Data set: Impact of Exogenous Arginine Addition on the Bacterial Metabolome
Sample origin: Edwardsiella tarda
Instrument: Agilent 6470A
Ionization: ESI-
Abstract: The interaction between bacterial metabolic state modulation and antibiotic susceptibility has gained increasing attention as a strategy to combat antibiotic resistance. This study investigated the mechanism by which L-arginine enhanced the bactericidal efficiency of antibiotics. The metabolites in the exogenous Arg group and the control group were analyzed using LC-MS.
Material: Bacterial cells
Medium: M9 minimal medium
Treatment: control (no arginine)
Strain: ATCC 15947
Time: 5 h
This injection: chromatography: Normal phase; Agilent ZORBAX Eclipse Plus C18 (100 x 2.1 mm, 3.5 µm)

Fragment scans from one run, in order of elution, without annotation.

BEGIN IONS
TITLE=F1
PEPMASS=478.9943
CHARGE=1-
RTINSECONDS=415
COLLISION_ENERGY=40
281.212 100
478.991 68
206.896 51
438.986 40
458.985 39
398.994 34
274.886 33
302.987 33
78.958 29
282.214 28
418.981 25
352.983 24
378.985 20
390.984 19
264.990 18
138.909 18
342.875 14
350.988 14
370.990 13
92.995 13
372.993 13
358.985 12
334.997 12
294.999 12
290.984 12
226.993 11
314.987 10
281.244 10
END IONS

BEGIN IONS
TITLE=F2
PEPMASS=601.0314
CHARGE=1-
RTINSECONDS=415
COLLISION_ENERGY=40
376.981 100
437.002 66
416.993 66
396.991 65
326.985 54
457.006 40
90.932 33
267.198 33
541.014 30
361.950 25
581.015 23
340.983 23
78.958 22
112.984 21
166.895 21
248.105 20
500.983 20
530.570 19
92.994 19
216.991 19
520.992 18
86.985 18
318.826 18
68.994 17
63.940 17
78.087 16
146.922 16
END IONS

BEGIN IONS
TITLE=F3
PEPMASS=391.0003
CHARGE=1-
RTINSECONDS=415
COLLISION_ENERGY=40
370.990 100
302.984 93
350.984 83
330.978 82
218.745 78
266.985 48
264.989 43
304.984 40
216.988 28
322.990 23
340.985 20
290.985 19
310.992 16
314.988 15
262.993 15
286.991 15
228.987 14
68.995 14
92.994 13
358.990 12
306.996 11
342.986 11
99.939 11
234.998 11
218.113 10
223.905 10
116.995 10
82.899 9
END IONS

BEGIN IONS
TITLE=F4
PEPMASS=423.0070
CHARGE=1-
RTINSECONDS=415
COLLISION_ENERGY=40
152.995 100
402.986 89
382.993 66
255.232 65
362.984 59
78.958 59
342.979 57
314.983 49
278.987 38
221.033 27
266.985 26
254.221 24
298.992 23
318.999 22
334.991 22
296.996 17
316.983 15
253.217 12
255.202 11
322.995 11
352.986 11
276.989 11
290.986 10
356.984 9
264.988 9
354.981 9
92.994 9
358.991 8
END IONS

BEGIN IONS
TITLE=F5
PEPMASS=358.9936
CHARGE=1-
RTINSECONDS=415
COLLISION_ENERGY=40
358.992 100
338.983 41
290.985 35
318.977 34
341.037 22
298.994 13
254.986 13
292.983 11
252.990 10
270.999 9
129.015 7
278.985 7
250.993 7
240.989 6
112.984 6
242.985 6
92.995 6
274.991 5
342.961 5
288.987 4
244.983 4
268.983 4
142.991 4
78.958 4
68.995 4
268.942 4
238.990 4
230.986 3
END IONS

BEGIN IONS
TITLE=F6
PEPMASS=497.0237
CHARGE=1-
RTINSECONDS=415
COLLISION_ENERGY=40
269.212 100
152.995 34
416.987 25
456.997 24
251.202 21
436.994 20
78.958 17
396.990 15
390.980 14
340.985 12
302.984 11
477.000 11
376.988 11
328.984 10
352.987 10
178.991 10
264.988 10
350.984 9
312.990 9
332.994 9
372.994 8
320.997 8
326.986 8
292.984 8
155.107 7
252.989 7
280.987 7
393.002 7
END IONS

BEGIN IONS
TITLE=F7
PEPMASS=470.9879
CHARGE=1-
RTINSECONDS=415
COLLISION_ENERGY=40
470.988 100
390.980 59
450.990 58
430.980 56
130.943 54
410.991 36
115.919 32
364.983 32
314.987 31
342.983 30
370.989 28
362.988 25
350.990 23
198.930 21
266.986 18
402.983 17
68.994 17
283.000 16
224.775 15
92.994 14
290.987 14
100.932 13
340.984 13
326.984 12
302.990 11
276.986 11
78.957 11
296.998 11
END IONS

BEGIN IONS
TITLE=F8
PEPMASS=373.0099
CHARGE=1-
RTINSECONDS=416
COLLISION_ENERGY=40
352.980 100
266.986 56
332.982 56
312.989 53
264.988 47
228.988 34
292.985 33
174.956 31
146.960 30
304.915 26
216.990 26
286.994 23
236.979 21
302.987 20
248.996 20
192.990 19
284.996 17
304.983 17
324.989 15
306.983 15
357.016 13
108.990 11
276.990 11
252.991 10
269.002 9
367.373 8
94.895 7
135.147 7
END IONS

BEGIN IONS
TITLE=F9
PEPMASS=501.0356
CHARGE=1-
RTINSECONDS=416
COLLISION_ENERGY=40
218.851 100
480.992 55
440.991 51
460.993 51
420.990 36
276.989 35
376.986 34
400.985 30
296.996 27
290.985 27
317.004 26
326.988 25
92.994 22
380.993 22
356.975 22
78.958 22
328.983 20
332.997 19
324.990 18
314.986 18
352.987 18
240.988 17
414.983 17
364.982 15
278.986 15
68.995 15
412.989 15
307.110 14
END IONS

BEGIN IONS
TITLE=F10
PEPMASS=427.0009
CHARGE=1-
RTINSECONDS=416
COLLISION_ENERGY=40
406.985 100
386.986 100
290.983 91
326.985 91
366.979 89
340.981 79
112.984 75
346.990 70
338.989 61
358.990 52
222.960 50
300.989 32
252.989 32
378.982 30
286.992 28
318.983 27
302.985 25
240.989 24
337.977 22
92.994 22
271.003 22
342.979 21
86.984 20
154.972 19
108.989 19
298.989 18
290.954 18
180.989 18
END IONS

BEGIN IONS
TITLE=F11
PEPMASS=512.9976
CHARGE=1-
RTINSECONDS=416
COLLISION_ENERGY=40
512.994 100
267.233 98
78.958 93
152.994 80
452.976 54
473.000 53
221.902 50
315.254 49
432.989 48
267.196 47
493.001 47
412.990 40
326.988 26
340.982 24
183.102 24
364.983 24
288.989 23
392.990 23
408.996 20
314.988 20
402.981 20
104.952 20
253.216 19
171.005 18
308.999 17
316.261 16
264.987 16
115.920 16
END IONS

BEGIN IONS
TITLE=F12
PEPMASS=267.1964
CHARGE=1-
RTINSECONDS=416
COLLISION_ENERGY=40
267.195 100
223.112 41
115.920 27
130.943 25
216.989 13
226.993 11
247.000 9
178.992 9
100.932 9
223.168 7
145.064 6
119.049 6
116.994 6
206.985 5
127.111 4
223.205 3
218.984 3
223.089 2
198.998 2
140.994 2
198.930 2
207.006 2
190.991 2
92.987 2
92.994 2
END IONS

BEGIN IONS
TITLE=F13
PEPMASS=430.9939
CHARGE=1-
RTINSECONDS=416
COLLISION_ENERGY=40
390.980 100
410.990 80
370.988 59
350.983 49
158.977 39
330.982 33
340.982 31
302.987 30
314.984 30
264.989 25
78.958 20
130.982 18
226.965 17
252.989 17
344.975 16
226.991 16
228.987 15
310.993 15
342.983 15
362.989 12
68.994 12
300.988 12
202.992 12
116.993 12
216.987 11
178.993 11
278.984 11
204.989 11
END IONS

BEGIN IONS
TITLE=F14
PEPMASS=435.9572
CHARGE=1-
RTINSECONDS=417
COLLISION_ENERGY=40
267.196 100
267.232 35
268.199 24
268.236 7
78.958 7
110.984 6
185.021 6
311.975 5
167.011 4
435.953 4
127.112 3
219.257 2
223.206 2
END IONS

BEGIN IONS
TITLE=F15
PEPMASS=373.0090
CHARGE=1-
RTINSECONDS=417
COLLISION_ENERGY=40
352.980 100
266.986 58
332.992 48
312.988 41
264.987 38
228.989 29
292.985 28
174.955 26
146.960 26
216.988 25
302.987 20
248.995 19
192.989 18
284.995 17
304.914 15
304.982 15
306.981 13
357.015 12
286.992 12
116.994 11
276.990 10
278.986 8
92.994 8
147.877 6
END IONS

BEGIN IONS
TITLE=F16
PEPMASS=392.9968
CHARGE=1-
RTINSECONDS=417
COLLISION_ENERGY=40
352.981 100
372.987 78
332.996 36
312.988 36
264.990 33
306.982 26
292.985 23
302.986 22
266.987 18
278.986 18
276.989 16
216.989 15
284.996 15
192.989 13
242.985 13
219.013 13
240.989 13
130.942 12
219.054 12
324.989 11
326.987 11
364.988 11
328.985 10
224.779 10
68.994 9
344.980 9
228.987 8
79.059 7
END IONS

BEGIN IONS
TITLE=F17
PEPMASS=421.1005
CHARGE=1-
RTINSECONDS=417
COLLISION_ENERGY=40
78.958 100
253.217 81
152.995 54
353.114 23
285.126 20
400.989 12
380.976 11
340.981 10
360.988 9
148.956 8
220.844 7
314.988 6
352.985 6
284.931 6
375.097 6
307.108 6
264.989 5
312.991 5
320.996 5
205.159 4
110.984 3
300.988 3
216.944 3
220.821 3
253.186 3
354.981 3
185.022 3
292.985 3
END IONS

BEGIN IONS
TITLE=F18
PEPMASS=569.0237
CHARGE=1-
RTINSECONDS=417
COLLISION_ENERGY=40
364.981 100
404.996 64
220.273 61
314.987 52
425.004 47
78.958 38
384.993 35
220.247 34
549.009 29
469.000 28
509.002 26
264.990 26
448.987 24
360.992 24
328.981 23
488.991 22
352.986 21
445.007 21
178.991 20
112.983 20
86.985 19
199.000 19
334.994 19
521.260 18
402.984 18
92.994 18
528.999 17
315.735 16
END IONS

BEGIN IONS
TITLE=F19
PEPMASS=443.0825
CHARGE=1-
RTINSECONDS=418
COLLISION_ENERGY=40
205.159 100
78.958 97
307.108 94
375.095 47
443.084 43
102.956 35
402.979 29
217.969 25
422.983 22
382.991 17
362.986 17
342.977 13
314.988 13
238.932 13
112.985 10
217.943 8
290.986 6
352.982 6
326.985 5
276.989 5
288.991 4
266.987 4
306.918 4
206.164 4
274.993 4
360.725 3
180.990 3
240.988 3
END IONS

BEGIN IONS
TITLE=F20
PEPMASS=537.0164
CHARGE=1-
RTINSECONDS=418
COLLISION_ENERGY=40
352.980 100
372.988 96
392.994 68
476.990 65
456.990 63
112.984 59
413.002 46
436.987 45
497.004 43
416.989 41
517.007 40
78.958 37
302.986 34
350.990 33
92.994 30
388.984 28
358.990 28
314.986 28
390.984 26
340.988 26
248.960 26
266.986 25
396.987 24
152.995 23
90.997 20
178.991 19
END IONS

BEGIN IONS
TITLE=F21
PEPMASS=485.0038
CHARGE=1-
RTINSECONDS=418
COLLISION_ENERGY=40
218.026 100
464.988 62
444.989 58
424.989 48
404.986 46
218.053 40
290.986 39
376.987 38
288.990 33
340.985 28
378.985 25
338.986 24
326.987 22
78.958 21
336.990 19
318.982 18
320.998 17
276.988 17
316.984 16
300.992 15
216.992 15
384.994 15
314.985 14
328.981 14
112.985 14
364.985 14
380.992 13
148.052 13
END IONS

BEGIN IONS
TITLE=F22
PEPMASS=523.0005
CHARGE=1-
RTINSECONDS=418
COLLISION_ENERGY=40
522.999 100
378.980 68
295.264 57
326.986 46
502.995 46
482.991 35
374.988 33
376.981 33
398.989 33
442.989 29
462.993 28
112.984 28
288.989 26
290.985 23
422.993 23
152.995 21
434.996 20
78.958 20
414.989 19
70.015 19
270.034 18
418.998 18
68.995 17
358.986 16
443.838 16
286.034 15
402.994 14
END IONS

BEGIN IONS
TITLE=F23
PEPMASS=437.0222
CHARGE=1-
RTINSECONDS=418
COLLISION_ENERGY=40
269.212 100
268.200 50
267.197 22
268.236 20
78.958 12
251.201 12
218.278 12
416.979 11
376.982 9
110.984 8
185.021 6
396.983 6
356.984 6
343.100 5
267.233 5
164.926 4
169.123 4
290.986 4
167.011 3
316.984 3
326.988 3
252.989 3
152.995 3
272.995 3
325.090 3
216.989 3
288.988 3
336.992 2
END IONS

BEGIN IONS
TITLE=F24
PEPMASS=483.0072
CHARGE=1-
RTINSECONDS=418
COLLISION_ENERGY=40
462.996 100
402.980 98
442.982 88
422.985 84
290.987 73
218.271 72
382.995 56
338.987 40
78.958 39
362.992 37
326.984 36
376.986 35
354.980 33
374.988 29
315.251 29
358.992 27
240.988 26
378.989 26
288.990 24
92.994 24
318.980 24
274.991 22
314.990 22
267.199 22
264.992 21
302.988 21
224.783 21
279.002 21
END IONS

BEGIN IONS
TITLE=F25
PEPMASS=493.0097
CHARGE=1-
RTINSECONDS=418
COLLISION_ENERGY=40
227.201 100
267.233 97
344.940 84
452.984 66
432.998 58
412.991 57
152.995 57
473.000 53
392.982 46
267.197 43
78.958 41
326.986 32
372.990 30
276.988 27
116.927 26
364.983 26
288.988 21
324.992 20
280.984 19
402.985 18
290.987 17
302.988 17
295.264 17
316.988 17
460.759 16
END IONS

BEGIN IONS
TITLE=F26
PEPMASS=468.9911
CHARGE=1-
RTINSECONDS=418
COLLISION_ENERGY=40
468.996 100
217.986 98
448.983 60
388.980 52
408.989 49
428.986 42
340.985 32
271.220 31
112.984 29
264.988 28
78.958 24
314.987 24
218.013 22
284.997 21
302.985 20
242.176 18
266.986 18
368.986 17
342.983 17
352.984 17
344.977 17
269.212 16
305.003 16
316.983 15
301.237 15
252.988 15
290.983 15
312.991 13
END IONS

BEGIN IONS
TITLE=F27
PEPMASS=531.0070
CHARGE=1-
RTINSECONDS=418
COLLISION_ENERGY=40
295.264 100
463.282 57
511.006 10
78.958 10
470.997 10
450.991 8
110.984 7
314.985 6
490.992 6
326.987 5
346.991 5
364.983 5
167.010 5
402.985 4
430.988 4
252.988 4
362.986 3
407.011 3
382.996 3
92.994 3
366.995 3
223.000 3
266.983 3
185.021 3
174.956 3
146.937 3
290.989 3
61.008 2
END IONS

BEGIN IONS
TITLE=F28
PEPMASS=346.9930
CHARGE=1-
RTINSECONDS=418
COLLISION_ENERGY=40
346.991 100
326.984 49
217.826 49
306.978 47
240.989 21
278.984 21
298.992 8
258.997 7
286.994 7
116.994 6
206.094 5
178.097 5
142.994 5
262.146 5
276.990 5
219.007 4
52.895 4
243.007 4
95.892 4
END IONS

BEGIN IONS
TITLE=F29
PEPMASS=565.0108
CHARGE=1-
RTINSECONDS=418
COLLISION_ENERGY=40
565.009 100
78.958 92
217.812 82
269.213 64
497.253 63
320.995 53
314.987 52
300.987 46
352.979 39
340.997 35
544.992 35
152.994 30
224.798 30
361.009 26
484.991 26
519.168 25
302.985 24
68.994 24
525.020 23
334.996 23
216.988 23
420.995 22
504.994 22
154.991 21
338.984 20
217.851 19
290.799 19
390.332 18
END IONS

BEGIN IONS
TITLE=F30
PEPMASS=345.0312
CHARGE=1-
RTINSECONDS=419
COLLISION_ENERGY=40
218.082 100
264.989 57
78.958 47
304.980 46
324.994 44
284.997 42
276.989 35
278.985 26
316.983 20
266.984 16
228.989 16
296.995 15
240.988 13
277.087 13
68.994 11
165.877 10
236.995 8
END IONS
